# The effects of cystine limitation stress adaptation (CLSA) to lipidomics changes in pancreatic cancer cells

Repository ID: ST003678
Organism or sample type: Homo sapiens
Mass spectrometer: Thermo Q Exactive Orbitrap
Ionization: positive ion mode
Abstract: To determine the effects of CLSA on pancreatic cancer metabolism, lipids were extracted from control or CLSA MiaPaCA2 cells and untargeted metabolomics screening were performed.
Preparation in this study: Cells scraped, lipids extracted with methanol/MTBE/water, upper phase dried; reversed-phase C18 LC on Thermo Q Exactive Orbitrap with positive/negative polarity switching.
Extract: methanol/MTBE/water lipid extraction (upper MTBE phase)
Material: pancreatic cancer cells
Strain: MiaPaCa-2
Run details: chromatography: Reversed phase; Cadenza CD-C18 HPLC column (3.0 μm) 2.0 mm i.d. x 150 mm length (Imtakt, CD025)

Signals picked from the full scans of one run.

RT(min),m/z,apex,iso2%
31.28,178.1591,9.3e5,-
31.28,237.2325,4.6e5,-
31.31,226.2278,9.9e5,-
31.31,240.2433,6.7e5,-
31.31,668.6335,4.6e5,-
31.31,258.2065,3.7e5,-
31.31,179.1543,3.6e5,-
31.34,142.1591,8.9e5,-
31.34,152.1071,6.3e5,-
31.34,200.2009,6.0e5,-
31.34,158.1540,5.9e5,-
31.34,228.2322,3.9e5,-
31.36,186.2303,5.9e5,-
31.41,534.3270,4.3e5,-
31.41,214.2167,4.0e5,-
31.41,364.2845,3.6e5,-
31.43,172.1696,7.5e5,-
31.43,156.1577,6.5e5,-
31.47,433.2542,4.3e5,-
31.47,194.1905,4.2e5,-
31.47,909.8646,3.8e5,-
31.50,810.8068,8.3e5,-
31.50,249.2537,7.2e5,-
31.50,216.9228,5.0e5,-
31.50,449.2493,3.5e5,-
31.52,414.2849,4.1e5,-
31.56,546.3635,4.3e5,-
31.59,198.2217,4.2e5,-
31.59,479.3044,3.7e5,-
31.59,331.1863,3.5e5,-
31.63,186.2296,5.3e5,-
31.67,566.3534,6.1e5,-
31.71,359.2175,4.6e5,-
31.71,334.2587,4.6e5,-
31.71,186.1404,4.2e5,-
31.74,594.3848,4.6e5,-
31.74,140.1434,3.7e5,-
31.78,242.2842,9.2e5,-
31.78,494.3324,4.6e5,-
31.81,379.9164,3.4e5,-
31.89,610.3799,3.6e5,-
31.93,534.3639,5.0e5,-
31.93,186.2130,5.0e5,-
31.96,235.2381,1.0e6,-
31.96,498.9015,8.6e5,-
31.96,311.9291,4.3e5,-
31.96,378.9004,4.1e5,-
31.96,157.1701,4.1e5,-
31.96,540.8893,4.1e5,-
32.00,243.9417,7.0e5,-
32.00,472.9022,4.0e5,-
32.05,430.9140,1.6e6,-
32.05,186.2305,5.3e5,-
32.05,186.3023,3.5e5,-
32.07,447.9040,4.3e5,-
32.07,538.3587,3.8e5,-
32.11,226.9515,5.6e6,-
32.11,294.9391,2.0e6,-
32.11,158.9642,2.0e6,-
32.11,242.9255,7.4e5,-
32.14,362.9264,2.0e6,-
32.18,310.9128,4.6e5,-
32.18,608.8765,4.2e5,-
32.18,283.1154,3.9e5,-
32.21,566.8889,5.5e5,-
32.35,383.1678,4.6e5,-
32.58,186.2309,3.7e5,-
32.61,351.2572,3.9e5,-
32.72,760.5844,8.3e5,-
32.72,732.5540,5.2e5,-
32.77,195.1228,3.7e5,-
